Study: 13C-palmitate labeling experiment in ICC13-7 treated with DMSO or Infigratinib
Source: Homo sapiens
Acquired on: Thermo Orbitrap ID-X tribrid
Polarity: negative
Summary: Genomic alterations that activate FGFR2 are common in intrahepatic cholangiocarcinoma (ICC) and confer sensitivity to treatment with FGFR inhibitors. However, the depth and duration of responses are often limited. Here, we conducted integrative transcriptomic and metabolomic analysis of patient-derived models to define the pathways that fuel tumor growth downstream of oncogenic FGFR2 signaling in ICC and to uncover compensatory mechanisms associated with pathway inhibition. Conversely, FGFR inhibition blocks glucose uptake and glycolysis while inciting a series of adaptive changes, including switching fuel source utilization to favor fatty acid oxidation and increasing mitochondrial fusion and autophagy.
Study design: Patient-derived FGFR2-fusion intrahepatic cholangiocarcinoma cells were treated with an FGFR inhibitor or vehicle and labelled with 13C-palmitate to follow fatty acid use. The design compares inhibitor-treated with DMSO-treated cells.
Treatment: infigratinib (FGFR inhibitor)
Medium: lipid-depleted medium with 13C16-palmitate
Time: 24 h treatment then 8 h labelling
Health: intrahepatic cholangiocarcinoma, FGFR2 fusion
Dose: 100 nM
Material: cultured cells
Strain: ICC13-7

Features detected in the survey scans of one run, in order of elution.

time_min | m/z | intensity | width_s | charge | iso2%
12.39 | 109.041 | 9.9e4 | 19 | 1 | 4
12.39 | 203.021 | 9.4e4 | 23 | - | -
12.39 | 113.036 | 8.3e4 | 6 | - | -
12.40 | 134.895 | 4.8e5 | 14 | - | -
12.40 | 127.051 | 4.2e5 | 15 | - | -
12.40 | 175.043 | 2.2e5 | 19 | - | -
12.40 | 168.043 | 1.6e5 | 9 | - | -
12.40 | 112.052 | 1.2e5 | 28 | 1 | -
12.46 | 251.071 | 1.3e6 | 19 | 1 | -
12.46 | 127.051 | 9.5e5 | 14 | 1 | -
12.46 | 136.892 | 9.0e5 | 9 | - | -
12.46 | 286.060 | 7.5e5 | 23 | 1 | 4
12.46 | 167.044 | 2.5e5 | 10 | 1 | 5
12.46 | 126.003 | 1.9e5 | 9 | - | -
12.46 | 131.047 | 1.0e5 | 9 | 1 | 12
12.46 | 114.020 | 1.0e5 | 5 | 1 | -
12.54 | 94.981 | 1.1e6 | 19 | - | -
12.54 | 662.101 | 6.4e5 | 24 | 1 | 4
12.54 | 113.036 | 5.7e5 | 14 | 1 | -
12.54 | 168.043 | 3.1e5 | 19 | 1 | -
12.54 | 161.046 | 3.0e5 | 10 | 1 | -
12.54 | 167.044 | 2.7e5 | 10 | - | -
12.54 | 195.051 | 2.5e5 | 14 | - | -
12.54 | 116.929 | 2.2e5 | 36 | - | -
12.54 | 114.020 | 2.2e5 | 10 | 1 | -
12.54 | 195.044 | 1.6e5 | 13 | - | -
12.54 | 255.233 | 1.6e5 | 98 | - | -
12.54 | 130.051 | 1.4e5 | 32 | - | -
12.54 | 132.050 | 1.1e5 | 14 | 1 | 4
12.54 | 137.054 | 1.1e5 | 14 | - | -
12.54 | 540.054 | 1.0e5 | 24 | - | -
12.54 | 808.170 | 8.7e4 | 19 | 1 | -
12.56 | 175.043 | 6.0e5 | 19 | 1 | 4
12.56 | 121.041 | 1.0e5 | 14 | - | -
12.56 | 153.028 | 9.6e4 | 19 | - | -
12.62 | 96.970 | 1.6e6 | 19 | - | -
12.62 | 161.046 | 1.2e6 | 14 | 1 | -
12.62 | 163.052 | 1.0e6 | 10 | 1 | 1
12.62 | 165.059 | 8.8e5 | 10 | 1 | -
12.62 | 150.023 | 4.9e5 | 6 | - | -
12.62 | 113.036 | 4.2e5 | 14 | 1 | -
12.62 | 100.986 | 1.5e5 | 23 | - | -
12.62 | 146.046 | 1.1e5 | 10 | - | -
12.62 | 105.000 | 1.1e5 | 15 | - | -
12.64 | 145.062 | 1.2e6 | 10 | 1 | -
12.64 | 124.007 | 1.2e5 | 10 | - | -
12.70 | 94.981 | 1.3e6 | 32 | - | -
12.70 | 134.895 | 7.3e5 | 14 | - | -
12.70 | 128.035 | 6.1e5 | 14 | - | -
12.70 | 150.023 | 3.7e5 | 9 | 2 | -
12.70 | 188.056 | 3.1e5 | 9 | 1 | -
12.70 | 113.036 | 2.2e5 | 13 | - | -
12.70 | 130.042 | 2.0e5 | 10 | 1 | 16
12.70 | 168.043 | 1.7e5 | 13 | - | -
12.70 | 121.041 | 1.2e5 | 9 | - | -
12.70 | 346.056 | 1.1e5 | 42 | 1 | -
12.70 | 166.029 | 9.5e4 | 9 | - | -
12.70 | 151.063 | 8.8e4 | 10 | - | -
12.78 | 429.104 | 8.2e5 | 14 | - | -
12.78 | 103.059 | 4.2e5 | 9 | - | -
12.78 | 104.035 | 1.3e5 | 9 | 1 | -
12.78 | 195.051 | 9.4e4 | 28 | - | -
12.78 | 236.031 | 9.2e4 | 28 | - | -
12.78 | 170.035 | 8.5e4 | 9 | - | -
12.78 | 165.059 | 8.2e4 | 22 | - | -
12.78 | 146.048 | 8.1e4 | 13 | 1 | 15
12.80 | 175.043 | 4.5e5 | 14 | - | -
12.80 | 152.060 | 3.2e5 | 9 | - | -
12.80 | 112.052 | 1.2e5 | 51 | - | -
12.86 | 102.056 | 1.5e6 | 14 | 1 | 20
12.86 | 215.052 | 9.7e5 | 18 | 1 | -
12.86 | 130.042 | 8.6e5 | 14 | 1 | 18
12.86 | 74.025 | 5.6e5 | 14 | - | -
12.86 | 103.059 | 5.6e5 | 14 | - | -
12.86 | 105.000 | 4.8e5 | 9 | - | -
12.86 | 361.102 | 2.8e5 | 18 | - | -
12.86 | 129.039 | 2.7e5 | 17 | 1 | 67
12.86 | 131.045 | 2.3e5 | 17 | - | -
12.86 | 240.045 | 1.9e5 | 18 | - | -
12.86 | 363.108 | 1.5e5 | 18 | 1 | -
12.86 | 121.041 | 1.5e5 | 14 | 1 | -
12.86 | 105.066 | 1.4e5 | 17 | - | -
12.86 | 131.014 | 1.3e5 | 9 | - | -
12.86 | 383.084 | 1.0e5 | 18 | - | -
12.86 | 315.081 | 8.9e4 | 18 | - | -
12.87 | 116.047 | 3.9e5 | 9 | 1 | -
12.87 | 168.028 | 2.5e5 | 22 | 1 | -
12.87 | 175.043 | 1.9e5 | 23 | - | -
12.93 | 96.970 | 1.1e6 | 18 | - | -
12.93 | 218.993 | 4.9e5 | 14 | - | -
12.93 | 104.035 | 4.4e5 | 18 | - | -
12.93 | 124.007 | 3.7e5 | 17 | - | -
12.93 | 130.017 | 1.9e5 | 5 | - | -
12.95 | 104.035 | 4.0e5 | 23 | - | -
12.95 | 145.062 | 3.7e5 | 9 | - | -
12.95 | 170.035 | 1.1e5 | 18 | - | -
13.01 | 76.970 | 5.8e5 | 18 | - | -
13.01 | 131.014 | 5.5e5 | 10 | - | -
13.01 | 104.004 | 1.2e5 | 23 | - | -
13.01 | 130.051 | 8.2e4 | 18 | - | -
13.02 | 174.041 | 1.2e6 | 9 | - | -
13.02 | 149.056 | 1.1e6 | 9 | - | -
13.02 | 147.049 | 6.6e5 | 14 | - | -
13.02 | 150.059 | 5.3e5 | 22 | - | -
13.02 | 131.046 | 2.4e5 | 18 | - | -
13.02 | 102.056 | 1.7e5 | 14 | - | -
13.02 | 116.929 | 1.6e5 | 18 | - | -
13.02 | 130.017 | 1.4e5 | 10 | - | -
13.02 | 151.063 | 1.3e5 | 14 | - | -
13.02 | 175.021 | 9.1e4 | 14 | - | -
13.08 | 218.993 | 7.7e5 | 23 | 1 | 2
13.08 | 131.014 | 6.2e5 | 18 | - | -
13.08 | 175.043 | 4.6e5 | 37 | - | -
13.08 | 100.986 | 1.9e5 | 14 | - | -
13.08 | 104.004 | 1.5e5 | 14 | - | -
13.08 | 149.024 | 1.4e5 | 18 | - | -
13.08 | 168.028 | 1.4e5 | 14 | - | -
13.08 | 160.062 | 1.0e5 | 10 | 1 | -
13.08 | 217.001 | 9.7e4 | 33 | - | -
13.08 | 272.089 | 9.0e4 | 18 | - | -
13.10 | 174.041 | 4.4e5 | 8 | - | -
13.16 | 217.997 | 4.8e5 | 28 | 1 | 3
13.16 | 74.025 | 3.2e5 | 23 | - | -
13.16 | 272.054 | 3.1e5 | 18 | - | -
13.16 | 105.017 | 1.8e5 | 14 | - | -
13.16 | 182.059 | 1.6e5 | 10 | - | -
13.18 | 130.017 | 4.1e5 | 18 | - | -
13.18 | 138.988 | 1.1e5 | 19 | - | -
13.18 | 131.035 | 9.0e4 | 9 | - | -
13.18 | 148.028 | 8.1e4 | 18 | - | -
13.24 | 78.959 | 1.2e6 | 14 | - | -
13.24 | 132.030 | 7.6e5 | 10 | 1 | 3
13.24 | 124.007 | 7.1e5 | 8 | - | -
13.24 | 76.970 | 7.0e5 | 23 | - | -
13.24 | 98.967 | 4.1e5 | 82 | - | -
13.25 | 132.030 | 9.2e5 | 14 | 1 | 14
13.25 | 148.053 | 3.2e5 | 19 | - | -
13.25 | 175.043 | 3.1e5 | 19 | - | -
13.25 | 100.986 | 2.0e5 | 20 | - | -
13.25 | 105.017 | 1.8e5 | 14 | - | -
13.25 | 137.041 | 1.7e5 | 14 | - | -
13.25 | 116.929 | 1.5e5 | 24 | - | -
13.25 | 149.024 | 1.4e5 | 14 | - | -
13.32 | 94.981 | 1.6e6 | 19 | - | -
13.32 | 132.030 | 1.1e6 | 14 | 1 | 12
13.32 | 131.014 | 3.8e5 | 9 | - | -
13.32 | 168.043 | 2.6e5 | 14 | 1 | -
13.32 | 128.035 | 1.2e5 | 14 | - | -
13.32 | 218.035 | 1.2e5 | 28 | - | -
13.32 | 487.100 | 1.2e5 | 19 | - | -
13.32 | 110.985 | 8.6e4 | 14 | - | -
13.32 | 133.034 | 8.4e4 | 14 | - | -
13.33 | 182.059 | 9.0e5 | 19 | 1 | -
13.33 | 132.030 | 7.4e5 | 19 | 1 | 18
13.33 | 137.041 | 2.0e5 | 14 | - | -
13.33 | 116.929 | 1.5e5 | 28 | - | -
13.39 | 131.014 | 2.5e5 | 10 | - | -
13.39 | 168.043 | 2.4e5 | 14 | 1 | -
13.39 | 154.027 | 1.7e5 | 6 | - | -
13.39 | 104.004 | 1.6e5 | 14 | - | -
13.39 | 95.962 | 1.4e5 | 38 | - | -
13.39 | 558.064 | 1.3e5 | 24 | 1 | -
13.39 | 280.036 | 1.0e5 | 28 | - | -
13.41 | 132.030 | 3.6e5 | 19 | - | -
13.41 | 182.059 | 1.6e5 | 11 | - | -
13.41 | 175.043 | 1.5e5 | 24 | - | -
13.41 | 146.046 | 1.3e5 | 19 | - | -
13.41 | 122.985 | 1.0e5 | 19 | 1 | -
13.48 | 76.970 | 7.8e5 | 19 | - | -
13.48 | 212.075 | 7.3e5 | 47 | - | -
13.48 | 168.043 | 2.2e5 | 24 | 1 | -
13.48 | 118.023 | 1.3e5 | 6 | 1 | -
13.55 | 73.030 | 6.2e5 | 19 | - | -
13.55 | 118.023 | 4.8e5 | 8 | 1 | -
13.55 | 147.030 | 2.5e5 | 9 | 1 | -
13.55 | 146.046 | 1.5e5 | 18 | - | -
13.55 | 100.986 | 1.4e5 | 10 | - | -
13.55 | 789.140 | 1.3e5 | 19 | - | -
13.55 | 105.017 | 1.2e5 | 24 | - | -
13.55 | 94.981 | 1.0e5 | 33 | - | -
13.57 | 182.059 | 6.8e5 | 9 | - | -
13.57 | 118.023 | 4.6e5 | 13 | 1 | -
13.57 | 154.027 | 4.4e5 | 9 | 1 | -
13.57 | 120.029 | 3.9e5 | 9 | 1 | 2
13.57 | 175.043 | 3.8e5 | 9 | - | -
13.57 | 147.030 | 2.7e5 | 13 | 1 | 20
13.57 | 149.037 | 9.9e4 | 13 | 1 | -
13.63 | 76.970 | 7.8e5 | 14 | - | -
13.63 | 145.014 | 1.6e5 | 5 | 1 | -
13.63 | 120.981 | 1.0e5 | 5 | - | -
13.63 | 258.038 | 8.3e4 | 19 | - | -
13.65 | 117.019 | 1.2e6 | 9 | - | -
13.65 | 171.007 | 3.8e5 | 9 | - | -
13.65 | 162.041 | 1.5e5 | 15 | - | -
13.65 | 132.030 | 1.1e5 | 34 | - | -
13.71 | 171.006 | 8.3e5 | 15 | 1 | 2
13.71 | 192.018 | 5.7e5 | 13 | - | -
13.71 | 182.059 | 4.3e5 | 14 | - | -
13.71 | 154.028 | 3.6e5 | 18 | - | -
13.71 | 421.064 | 3.5e5 | 14 | 1 | -
13.71 | 88.040 | 2.5e5 | 24 | 1 | -
13.71 | 232.011 | 2.2e5 | 24 | - | -
13.71 | 148.024 | 1.8e5 | 6 | 1 | -
13.71 | 202.079 | 1.5e5 | 9 | - | -
13.71 | 120.981 | 1.4e5 | 13 | - | -
13.73 | 154.027 | 3.9e5 | 24 | - | -
13.73 | 146.018 | 3.3e5 | 9 | 1 | 2
13.73 | 175.043 | 2.0e5 | 15 | - | -
13.73 | 130.062 | 1.3e5 | 9 | - | -
13.73 | 132.030 | 1.1e5 | 9 | - | -
13.79 | 171.006 | 1.1e6 | 9 | 1 | 1
13.79 | 147.021 | 8.8e5 | 14 | - | -
13.79 | 101.024 | 7.9e5 | 8 | - | -
13.79 | 105.000 | 7.0e5 | 9 | - | -
13.79 | 103.031 | 1.8e5 | 9 | - | -
13.79 | 104.034 | 9.0e4 | 8 | - | -
13.79 | 161.046 | 8.0e4 | 6 | - | -
13.80 | 147.021 | 7.9e5 | 9 | - | -
13.80 | 175.043 | 4.4e5 | 19 | - | -
13.80 | 146.018 | 2.4e5 | 9 | 1 | 3
13.80 | 162.041 | 1.9e5 | 34 | 1 | -
13.80 | 116.929 | 1.9e5 | 19 | - | -
13.80 | 112.052 | 1.1e5 | 33 | - | -
13.86 | 171.006 | 1.2e6 | 14 | 1 | 1
13.86 | 145.014 | 5.7e5 | 13 | 1 | 3
13.86 | 192.018 | 2.2e5 | 11 | - | -
13.86 | 205.053 | 1.4e5 | 19 | - | -
13.86 | 144.030 | 9.1e4 | 24 | 1 | -
13.88 | 179.056 | 7.0e5 | 10 | - | -
13.88 | 171.006 | 3.7e5 | 10 | - | -
13.95 | 76.970 | 9.3e5 | 15 | - | -
13.95 | 105.000 | 6.0e5 | 15 | 1 | -
13.95 | 182.059 | 3.7e5 | 15 | - | -
13.95 | 333.059 | 3.0e5 | 20 | - | -
13.95 | 100.986 | 2.0e5 | 15 | - | -
13.95 | 90.971 | 1.2e5 | 43 | - | -
13.96 | 179.056 | 4.1e5 | 20 | - | -
13.96 | 175.043 | 1.1e5 | 16 | - | -
14.03 | 78.959 | 1.6e6 | 20 | - | -
14.03 | 103.004 | 5.1e5 | 9 | - | -
14.03 | 104.004 | 1.0e5 | 6 | 1 | 7
14.05 | 171.006 | 9.2e5 | 10 | - | -
14.05 | 175.043 | 4.8e5 | 15 | 1 | 4
14.05 | 154.027 | 3.2e5 | 14 | - | -
14.05 | 116.929 | 2.5e5 | 15 | - | -
14.12 | 95.980 | 9.8e4 | 156 | - | -
14.13 | 112.052 | 1.4e5 | 40 | - | -
14.20 | 78.959 | 9.4e5 | 20 | - | -
14.20 | 171.006 | 5.3e5 | 15 | - | -
14.20 | 89.024 | 2.1e5 | 30 | - | -
14.22 | 182.059 | 2.2e5 | 10 | - | -
14.22 | 175.043 | 1.6e5 | 16 | - | -
14.22 | 154.027 | 1.5e5 | 20 | - | -
14.22 | 116.928 | 8.7e4 | 20 | - | -
14.29 | 76.970 | 9.0e5 | 25 | - | -
14.29 | 445.053 | 5.6e5 | 20 | 1 | -
14.29 | 171.006 | 4.2e5 | 15 | - | -
14.29 | 115.004 | 1.6e5 | 30 | 1 | -
14.29 | 202.079 | 1.2e5 | 10 | - | -
14.29 | 162.041 | 9.0e4 | 24 | - | -
14.30 | 100.986 | 2.8e5 | 20 | - | -
14.30 | 154.027 | 2.2e5 | 40 | - | -
14.37 | 96.970 | 1.4e6 | 20 | - | -
14.37 | 212.075 | 8.1e5 | 50 | - | -
14.37 | 78.959 | 7.7e5 | 35 | - | -
14.37 | 182.059 | 1.5e5 | 24 | - | -
14.39 | 134.018 | 2.1e5 | 15 | 1 | -
14.45 | 133.014 | 1.6e6 | 15 | 1 | 25
14.45 | 171.006 | 2.4e5 | 15 | - | -
14.45 | 115.004 | 1.6e5 | 15 | - | -
14.45 | 112.052 | 1.4e5 | 15 | - | -
14.45 | 482.102 | 8.9e4 | 24 | 1 | 23
14.47 | 133.014 | 1.1e6 | 15 | 1 | 27
14.47 | 175.043 | 4.6e5 | 20 | - | -
14.47 | 116.929 | 2.5e5 | 25 | - | -
14.47 | 136.024 | 1.5e5 | 10 | - | -
14.53 | 96.970 | 1.1e6 | 19 | - | -
14.53 | 76.970 | 8.6e5 | 15 | - | -
14.53 | 565.048 | 6.9e5 | 19 | 1 | -
14.53 | 100.986 | 2.9e5 | 19 | 1 | -
14.53 | 282.020 | 2.3e5 | 19 | - | -
14.55 | 133.014 | 1.3e6 | 10 | 1 | 28
14.55 | 136.024 | 8.7e4 | 10 | - | -
14.61 | 96.970 | 1.0e6 | 20 | - | -
14.61 | 175.043 | 4.4e5 | 15 | 1 | 1
14.61 | 171.006 | 1.7e5 | 32 | - | -
14.61 | 140.012 | 1.2e5 | 6 | 1 | -
14.63 | 171.006 | 1.3e5 | 20 | - | -
14.63 | 134.018 | 1.2e5 | 20 | - | -
14.70 | 116.929 | 2.2e5 | 20 | - | -
14.70 | 90.971 | 1.9e5 | 45 | - | -
14.71 | 133.014 | 3.8e5 | 10 | - | -
14.71 | 116.928 | 9.5e4 | 15 | - | -
14.78 | 140.012 | 1.4e6 | 15 | 1 | -
14.78 | 78.959 | 1.1e6 | 20 | - | -
14.78 | 96.970 | 9.7e5 | 25 | - | -
14.78 | 133.014 | 5.0e5 | 15 | - | -
14.78 | 100.986 | 2.7e5 | 51 | - | -
14.78 | 259.022 | 1.5e5 | 60 | - | -
14.78 | 112.052 | 1.4e5 | 20 | - | -
14.80 | 175.043 | 1.4e5 | 16 | - | -
14.86 | 78.959 | 1.5e6 | 20 | - | -
14.86 | 133.014 | 4.0e5 | 10 | 1 | 13
14.88 | 175.043 | 4.1e5 | 31 | - | -
14.88 | 116.929 | 1.8e5 | 21 | - | -
14.95 | 76.970 | 8.3e5 | 13 | - | -
14.95 | 105.000 | 5.3e5 | 56 | - | -
14.95 | 425.081 | 1.9e5 | 26 | 1 | 9
14.95 | 112.052 | 1.3e5 | 21 | - | -
14.96 | 140.012 | 9.6e5 | 10 | 1 | 2
14.96 | 133.014 | 1.1e5 | 10 | 1 | -
14.96 | 175.043 | 1.1e5 | 10 | - | -
15.03 | 96.970 | 7.7e5 | 11 | - | -
15.03 | 90.971 | 1.8e5 | 18 | - | -
15.03 | 161.994 | 1.2e5 | 32 | - | -
15.08 | 281.031 | 1.4e5 | 34 | - | -
15.12 | 76.970 | 7.2e5 | 22 | - | -
15.12 | 136.892 | 1.0e5 | 8 | - | -
15.12 | 171.006 | 9.6e4 | 5 | - | -
15.12 | 146.046 | 8.9e4 | 4 | 1 | -
15.17 | 175.043 | 3.8e5 | 8 | - | -
15.17 | 116.929 | 1.4e5 | 8 | - | -
15.17 | 104.004 | 9.6e4 | 35 | - | -
15.18 | 133.014 | 1.8e5 | 11 | - | -
15.21 | 338.066 | 2.5e5 | 13 | 1 | 24
15.26 | 78.959 | 1.6e6 | 11 | - | -
15.26 | 175.043 | 4.1e5 | 8 | - | -
15.27 | 116.929 | 1.2e5 | 13 | - | -
15.30 | 289.068 | 2.0e5 | 11 | 1 | -
15.30 | 123.902 | 1.7e5 | 8 | - | -
15.30 | 271.057 | 8.3e4 | 11 | - | -
15.32 | 140.012 | 9.5e5 | 5 | - | -
15.35 | 78.959 | 1.4e6 | 13 | - | -
15.35 | 212.075 | 8.0e5 | 34 | - | -
15.36 | 175.043 | 4.2e5 | 21 | - | -
15.36 | 133.014 | 1.6e5 | 11 | - | -
15.36 | 112.052 | 1.2e5 | 19 | - | -
15.44 | 613.151 | 1.3e6 | 19 | 1 | 7
15.44 | 307.075 | 6.6e5 | 19 | 2 | -
15.44 | 615.158 | 5.5e5 | 19 | 1 | 21
15.44 | 96.960 | 4.4e5 | 8 | - | -
15.44 | 307.070 | 1.3e5 | 19 | 2 | -
15.44 | 133.014 | 1.1e5 | 16 | - | -
15.44 | 633.126 | 8.7e4 | 16 | 1 | -
15.48 | 212.075 | 8.3e5 | 37 | - | -
15.48 | 105.000 | 4.5e5 | 8 | - | -
15.50 | 175.043 | 1.2e5 | 8 | - | -
15.53 | 96.970 | 3.2e5 | 10 | - | -
15.54 | 140.012 | 6.5e5 | 5 | - | -
15.57 | 140.012 | 1.1e6 | 16 | - | -
15.57 | 76.970 | 5.7e5 | 10 | - | -
15.57 | 709.112 | 2.5e5 | 13 | 1 | 61
15.57 | 79.957 | 2.3e5 | 13 | - | -
15.57 | 97.959 | 1.2e5 | 13 | - | -
15.57 | 104.004 | 8.7e4 | 25 | - | -
15.58 | 105.000 | 3.8e5 | 6 | - | -
15.61 | 118.942 | 2.8e5 | 11 | - | -
15.61 | 216.909 | 1.9e5 | 13 | - | -
15.63 | 194.927 | 6.6e5 | 5 | - | -
15.66 | 140.012 | 1.2e6 | 5 | 1 | -
15.66 | 96.970 | 3.0e5 | 11 | - | -
15.66 | 196.923 | 1.0e5 | 5 | - | -
15.66 | 395.088 | 9.6e4 | 19 | 1 | 29
15.67 | 140.012 | 7.4e5 | 7 | 1 | -
15.67 | 118.942 | 1.2e5 | 5 | - | -
15.70 | 140.012 | 1.5e6 | 8 | 1 | -
15.70 | 78.959 | 8.8e5 | 11 | - | -
15.70 | 105.000 | 4.0e5 | 6 | - | -
15.70 | 175.043 | 3.3e5 | 8 | - | -
15.70 | 118.942 | 2.1e5 | 12 | - | -
15.70 | 90.971 | 1.6e5 | 24 | - | -
15.70 | 112.052 | 1.1e5 | 8 | - | -
15.72 | 140.012 | 8.2e5 | 5 | 1 | -
15.75 | 94.981 | 1.5e6 | 8 | - | -
15.75 | 98.967 | 1.2e5 | 29 | - | -
15.76 | 116.929 | 8.8e4 | 11 | - | -
15.81 | 140.012 | 8.8e5 | 8 | 1 | -
15.84 | 76.970 | 7.4e5 | 24 | - | -
15.84 | 88.988 | 1.5e5 | 19 | - | -
15.84 | 112.052 | 1.2e5 | 19 | - | -
15.85 | 175.043 | 4.1e5 | 13 | - | -
15.85 | 100.986 | 2.4e5 | 14 | - | -
15.88 | 78.959 | 1.0e6 | 16 | - | -
15.88 | 96.970 | 4.8e5 | 19 | - | -
15.88 | 89.024 | 1.6e5 | 45 | - | -
15.89 | 175.043 | 1.5e5 | 7 | - | -
15.94 | 140.012 | 8.6e5 | 8 | - | -
16.03 | 105.000 | 4.1e5 | 13 | - | -
16.03 | 100.986 | 2.5e5 | 10 | - | -
16.03 | 116.929 | 1.3e5 | 16 | - | -
16.03 | 144.975 | 1.1e5 | 10 | - | -
16.03 | 112.052 | 1.0e5 | 7 | - | -
16.03 | 129.019 | 1.0e5 | 12 | - | -
16.03 | 189.040 | 9.8e4 | 8 | 1 | -
16.05 | 78.959 | 9.0e5 | 7 | - | -
16.05 | 76.970 | 6.8e5 | 13 | - | -
16.07 | 175.043 | 3.9e5 | 9 | - | -
16.07 | 100.986 | 2.7e5 | 5 | - | -
16.09 | 140.012 | 1.4e6 | 7 | 1 | -
16.09 | 78.959 | 8.4e5 | 11 | - | -
